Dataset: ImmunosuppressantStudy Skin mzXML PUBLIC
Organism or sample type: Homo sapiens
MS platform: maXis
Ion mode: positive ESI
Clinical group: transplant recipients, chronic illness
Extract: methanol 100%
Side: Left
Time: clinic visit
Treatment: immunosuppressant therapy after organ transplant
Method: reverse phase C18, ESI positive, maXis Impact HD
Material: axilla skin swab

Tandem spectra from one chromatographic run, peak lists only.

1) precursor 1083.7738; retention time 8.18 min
115.1123 2
117.0910 1
173.1530 3
174.1575 1
231.1947 1
1079.8186 2
1080.8264 2
1081.8245 1
1083.7738 100

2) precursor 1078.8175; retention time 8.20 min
115.1123 31
116.1155 4
117.0909 23
173.1536 100
174.1572 11
175.1314 10
231.1951 23
233.1737 7
289.2367 9
1078.8147 53

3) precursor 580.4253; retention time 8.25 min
115.1130 59
118.0947 54
173.1530 100
184.8886 50
231.1943 54
232.1985 75
260.8808 46
371.2444 59
445.3149 78
504.3658 54

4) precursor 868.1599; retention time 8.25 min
115.1118 35
117.0918 33
173.1538 74
174.1575 17
231.1977 34
233.1715 27
407.3022 19
487.3257 20
865.6255 100
866.6261 41

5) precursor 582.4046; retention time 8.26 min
115.1132 6
117.0945 6
173.1554 7
327.2364 5
361.0251 5
429.2746 5
445.3124 5
485.3433 5
563.3777 5
582.4026 100

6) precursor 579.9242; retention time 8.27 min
115.1118 85
117.0910 66
173.1560 100
194.1325 49
231.1934 73
369.2605 76
371.2390 85
429.2807 97
445.3179 98
563.3737 65

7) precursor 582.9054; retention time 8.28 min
115.1128 3
117.0891 4
173.1527 4
231.1908 2
311.2236 4
369.2617 3
389.2542 2
429.2788 4
563.3694 3
582.9042 100

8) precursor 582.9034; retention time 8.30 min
115.1130 1
117.0918 1
173.1534 4
231.1950 1
311.2191 2
371.2406 1
427.3047 1
429.2845 1
505.3321 1
582.9041 100

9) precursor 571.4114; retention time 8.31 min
115.1114 28
117.0911 50
173.1533 100
174.1567 16
369.2610 31
371.2395 26
427.3012 17
429.2832 26
485.3443 19
543.3879 17

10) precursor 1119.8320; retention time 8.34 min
101.0954 9
115.1122 25
116.1167 11
117.0906 25
173.1551 100
174.1537 9
175.1351 9
175.1585 10
231.1958 34
917.0760 10

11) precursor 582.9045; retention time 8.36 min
173.1531 3
371.2406 1
582.9042 100

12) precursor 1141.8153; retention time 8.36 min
115.1118 2
117.0898 1
173.1527 6
174.1572 2
231.1942 2
233.1773 1
1137.8606 3
1138.8597 2
1139.8611 1
1141.8148 100

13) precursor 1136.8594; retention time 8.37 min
115.1118 34
116.1154 6
117.0917 20
173.1536 100
174.1567 8
175.1332 12
231.1957 25
233.1740 6
289.2358 7
1136.8557 46

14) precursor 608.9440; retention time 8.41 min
115.1134 58
173.1524 100
233.1752 46
233.2122 41
350.3251 42
369.2605 56
370.2782 58
371.2509 55
545.3577 54
589.4086 60

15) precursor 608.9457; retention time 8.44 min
115.1114 36
117.0907 47
173.1527 100
231.1950 48
255.1582 28
369.2592 32
371.2406 27
427.3054 27
429.2776 34
487.3230 25

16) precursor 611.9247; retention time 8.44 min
117.0929 1
173.1533 3
331.2096 2
371.2438 2
387.2732 2
429.2826 2
487.3158 2
488.3217 1
545.3698 2
611.9249 100

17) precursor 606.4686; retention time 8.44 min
115.1120 49
117.0919 41
157.1252 21
173.1539 100
174.1555 23
231.1958 37
233.1753 22
369.2607 27
371.2390 21
429.2824 32

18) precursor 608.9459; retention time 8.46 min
115.1125 42
117.0912 35
173.1538 100
174.1571 16
231.1944 42
311.2206 18
369.2601 23
371.2407 31
429.2812 29
543.3846 15

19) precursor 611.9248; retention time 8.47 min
115.1126 1
173.1537 2
311.2178 1
369.2615 1
371.2394 1
429.2819 2
611.9255 100

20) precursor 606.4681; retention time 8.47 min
115.1124 48
117.0909 32
173.1534 100
175.1334 19
231.1962 28
233.1745 14
311.2206 20
369.2589 20
371.2410 14
429.2810 19

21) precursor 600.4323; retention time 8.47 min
115.1127 26
117.0908 49
173.1536 100
231.1952 31
311.2177 20
371.2396 30
427.3008 23
429.2811 34
445.3141 24
485.3463 20

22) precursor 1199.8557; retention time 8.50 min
115.1115 3
117.0906 2
173.1531 7
174.1569 2
231.1948 2
1194.8894 1
1195.9067 2
1196.9047 3
1197.8993 1
1199.8562 100

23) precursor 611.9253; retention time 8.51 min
115.1121 1
173.1534 2
371.2391 1
611.9256 100

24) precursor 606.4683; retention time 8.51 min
115.1120 55
117.0913 42
173.1535 100
231.1957 27
233.1744 20
311.2188 19
369.2611 21
371.2402 22
427.3034 14
429.2805 27

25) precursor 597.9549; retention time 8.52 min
115.1122 48
117.0910 64
173.1532 100
231.1961 25
311.2163 27
371.2401 22
427.3029 30
429.2812 31
445.3083 20
485.3468 20

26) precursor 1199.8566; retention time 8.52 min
115.1116 3
117.0906 2
173.1538 7
174.1570 2
231.1950 2
233.1748 1
1195.9039 3
1196.9080 3
1197.9108 1
1199.8568 100

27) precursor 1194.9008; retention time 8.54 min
115.1120 30
116.1163 8
117.0924 15
159.1370 8
173.1535 100
174.1568 12
175.1342 11
231.1938 33
289.2368 13
1194.9036 42

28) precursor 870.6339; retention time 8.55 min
115.1117 52
117.0905 53
169.0273 34
173.1517 100
175.1317 55
231.1947 51
233.1707 55
249.2033 51
312.2264 33
611.9344 37

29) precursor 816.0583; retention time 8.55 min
117.0913 8
186.1284 9
233.1766 12
357.8684 9
371.2358 10
389.2480 13
660.5031 9
814.4872 9
814.5491 16
816.0635 100

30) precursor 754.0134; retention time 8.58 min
87.0453 100
88.0482 33
117.0917 61
175.1324 28
233.1737 40
261.1683 42
319.2139 30
475.2836 39
603.4149 28
707.4619 31
